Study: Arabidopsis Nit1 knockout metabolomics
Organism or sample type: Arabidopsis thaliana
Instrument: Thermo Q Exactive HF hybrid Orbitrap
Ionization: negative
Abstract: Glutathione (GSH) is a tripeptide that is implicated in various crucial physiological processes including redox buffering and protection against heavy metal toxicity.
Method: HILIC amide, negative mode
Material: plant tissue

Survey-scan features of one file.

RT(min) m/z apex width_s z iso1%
5.59 315.109 5.4e5 4 1 17
5.59 378.105 3.1e5 4 - -
5.59 440.024 2.8e5 6 1 17
5.59 100.003 2.5e5 12 - -
5.60 132.867 9.2e5 3 - -
5.61 99.008 1.8e6 13 - -
5.61 356.084 1.8e6 3 1 11
5.61 339.092 9.9e5 5 1 15
5.61 192.033 8.2e5 7 - -
5.61 112.987 7.6e5 3 1 6
5.61 326.109 6.6e5 4 1 12
5.61 299.090 6.1e5 4 1 11
5.61 347.026 3.7e5 10 1 18
5.61 424.050 3.7e5 6 1 17
5.61 329.065 3.6e5 4 - -
5.61 435.056 3.5e5 2 - -
5.61 293.088 3.0e5 4 1 10
5.61 338.148 2.4e5 4 1 18
5.62 275.152 1.5e6 4 1 15
5.62 111.008 1.0e6 8 - -
5.62 134.864 5.8e5 9 - -
5.62 146.965 4.8e5 8 - -
5.62 175.024 4.2e5 14 - -
5.62 136.862 2.8e5 8 - -
5.62 132.867 9.8e5 4 - -
5.62 351.166 4.1e5 3 1 21
5.63 489.152 9.2e5 3 1 25
5.63 214.880 6.5e5 7 - -
5.64 91.002 1.9e6 12 1 3
5.64 129.018 1.7e6 5 - -
5.64 187.860 7.6e5 7 - -
5.64 189.857 4.6e5 7 - -
5.64 405.177 4.5e5 3 - -
5.64 209.066 3.4e5 5 1 14
5.65 535.145 3.5e5 4 - -
5.65 418.031 3.1e5 2 - -
5.65 197.807 2.6e5 4 - -
5.66 100.932 5.0e5 4 - -
5.66 534.139 3.8e5 5 - -
5.67 544.168 2.7e6 5 1 26
5.67 561.158 1.5e6 5 1 27
5.67 508.099 1.3e6 3 1 20
5.67 498.162 4.7e5 5 1 24
5.68 236.005 3.1e6 13 1 6
5.68 510.075 4.8e5 3 1 24
5.68 85.028 3.8e5 4 - -
5.68 224.005 3.3e5 12 - -
5.69 341.124 2.1e6 2 1 17
5.69 191.019 1.3e6 11 1 7
5.69 464.279 1.2e6 4 1 25
5.69 407.110 5.7e5 2 1 23
5.69 101.023 5.3e5 13 - -
5.69 242.015 4.0e5 12 - -
5.70 457.208 1.1e6 3 1 27
5.70 411.203 8.4e5 3 1 27
5.70 473.203 5.8e5 3 1 24
5.70 518.188 5.0e5 3 1 22
5.70 221.066 4.6e5 3 1 10
5.70 206.049 4.3e5 3 - -
5.70 401.109 3.8e5 2 - -
5.70 161.045 3.7e5 5 - -
5.70 344.027 2.8e5 3 - -
5.70 413.084 2.7e5 2 - -
5.70 306.962 9.0e5 2 1 6
5.71 187.860 1.2e6 2 - -
5.71 189.857 7.9e5 2 - -
5.71 214.880 7.3e5 3 - -
5.71 160.841 5.5e5 2 - -
5.71 162.838 5.1e5 2 - -
5.71 197.807 3.1e5 2 - -
5.71 195.810 2.7e5 2 - -
5.71 241.899 2.5e5 2 - -
5.71 216.877 2.5e5 2 - -
5.73 212.075 3.6e6 61 1 13
5.73 409.717 2.5e5 3 - -
5.75 841.102 4.1e6 3 1 30
5.75 105.011 3.9e6 3 - -
5.75 105.014 2.0e6 3 - -
5.75 424.038 1.8e6 3 1 14
5.75 178.036 9.5e5 5 - -
5.75 320.959 8.6e5 4 - -
5.75 194.927 6.9e5 4 - -
5.75 241.002 6.7e5 4 - -
5.75 518.013 6.7e5 4 - -
5.75 95.951 6.5e5 3 - -
5.75 223.028 6.0e5 2 - -
5.75 105.262 5.6e5 3 - -
5.75 74.989 5.4e5 3 - -
5.75 105.510 5.2e5 3 - -
5.75 95.949 4.3e5 3 - -
5.75 98.955 3.8e5 4 - -
5.75 207.051 3.5e5 4 - -
5.75 105.513 3.2e5 3 - -
5.75 74.990 3.2e5 3 - -
5.75 409.732 2.6e5 2 - -
5.76 100.932 7.5e5 6 - -
5.76 452.019 5.8e5 3 - -
5.76 197.807 3.7e5 2 - -
5.76 422.427 3.2e5 4 - -
5.76 134.894 2.9e5 6 - -
5.76 195.810 2.9e5 2 - -
5.76 417.685 2.8e5 4 - -
5.76 160.841 4.8e5 2 - -
5.77 135.011 4.8e5 3 - -
5.77 656.148 4.4e5 2 - -
5.77 593.152 3.8e5 4 - -
5.78 623.163 1.1e6 3 1 30
5.78 133.050 7.0e5 4 - -
5.78 89.023 3.8e5 3 - -
5.79 91.002 2.0e6 10 - -
5.80 833.520 1.7e6 2 1 44
5.80 129.018 1.4e6 2 - -
5.80 371.135 7.5e5 3 1 17
5.80 145.013 5.7e5 10 - -
5.80 147.065 4.4e5 8 1 10
5.80 135.011 3.7e5 3 - -
5.81 831.505 2.1e6 2 1 49
5.81 429.177 5.6e5 3 1 22
5.81 71.013 5.0e5 2 - -
5.81 132.867 3.8e5 2 - -
5.81 181.017 2.7e5 11 - -
5.81 431.120 2.1e6 3 1 16
5.81 385.114 1.7e6 3 1 19
5.81 448.110 5.0e5 3 1 21
5.81 203.013 2.7e5 3 - -
5.82 112.987 6.1e5 8 1 6
5.83 487.125 1.0e6 4 1 25
5.83 89.023 6.1e5 3 - -
5.83 221.118 3.9e5 3 1 15
5.83 85.028 3.9e5 11 - -
5.84 94.980 7.6e5 1 - -
5.84 498.162 2.6e6 2 1 24
5.84 544.168 2.6e6 2 1 26
5.84 561.158 1.6e6 3 1 24
5.84 133.050 7.1e5 5 1 8
5.84 100.932 6.0e5 2 - -
5.84 101.023 5.6e5 10 - -
5.84 534.139 5.1e5 3 - -
5.84 594.151 3.1e5 2 - -
5.85 223.025 3.0e6 8 1 12
5.85 228.993 2.9e6 9 1 7
5.85 142.998 1.8e6 10 1 6
5.85 185.031 1.7e6 9 - -
5.85 129.018 1.6e6 7 - -
5.85 99.008 1.5e6 10 - -
5.85 310.094 9.8e5 3 1 16
5.85 228.000 6.2e5 10 1 25
5.85 287.008 4.2e5 3 1 11
5.85 197.807 3.1e5 4 - -
5.86 236.005 2.8e6 10 - -
5.86 197.066 2.6e6 5 1 7
5.86 365.124 1.7e6 6 1 18
5.86 241.899 1.4e6 2 - -
5.86 214.880 1.1e6 3 - -
5.86 175.024 9.0e5 3 1 4
5.86 94.980 8.2e5 2 - -
5.86 89.023 7.1e5 6 - -
5.86 187.860 6.7e5 4 - -
5.86 535.146 5.5e5 3 1 24
5.86 146.965 4.8e5 3 - -
5.86 189.857 4.8e5 4 - -
5.86 216.877 4.0e5 2 - -
5.86 242.015 4.0e5 10 - -
5.86 214.056 3.9e5 5 - -
5.86 142.025 3.9e5 9 - -
5.86 112.984 3.4e5 7 - -
5.86 224.005 2.8e5 10 - -
5.86 225.061 2.7e5 9 - -
5.86 136.862 2.5e5 9 - -
5.87 228.037 1.3e6 9 1 7
5.87 187.037 5.0e5 5 - -
5.87 134.864 5.0e5 10 - -
5.88 179.055 9.3e5 9 1 9
5.88 132.867 7.8e5 8 - -
5.88 460.132 7.0e5 4 1 15
5.88 215.032 4.9e5 7 - -
5.88 197.057 3.6e5 3 - -
5.88 369.083 2.6e5 5 1 17
5.88 129.038 2.4e5 13 - -
5.88 339.108 3.6e6 5 1 17
5.88 242.052 6.1e5 9 - -
5.88 113.023 2.9e5 13 - -
5.89 517.157 2.9e5 5 1 27
5.89 424.051 2.5e5 3 - -
5.91 656.148 3.9e5 3 1 33
5.91 406.031 3.3e5 4 - -
5.92 191.019 1.5e6 13 - -
5.92 533.167 3.7e5 2 1 25
5.92 365.036 2.8e5 4 - -
5.92 184.007 2.7e5 2 - -
5.93 374.059 1.7e6 2 1 12
5.93 121.028 1.1e6 2 - -
5.93 231.931 7.5e5 22 - -
5.93 519.100 4.4e5 6 1 25
5.93 148.006 3.7e5 4 - -
5.93 396.169 2.5e5 2 - -
5.94 223.002 6.7e5 6 - -
5.96 149.023 4.1e6 3 1 10
5.96 207.030 5.1e5 3 - -
5.96 701.135 3.7e5 3 1 20
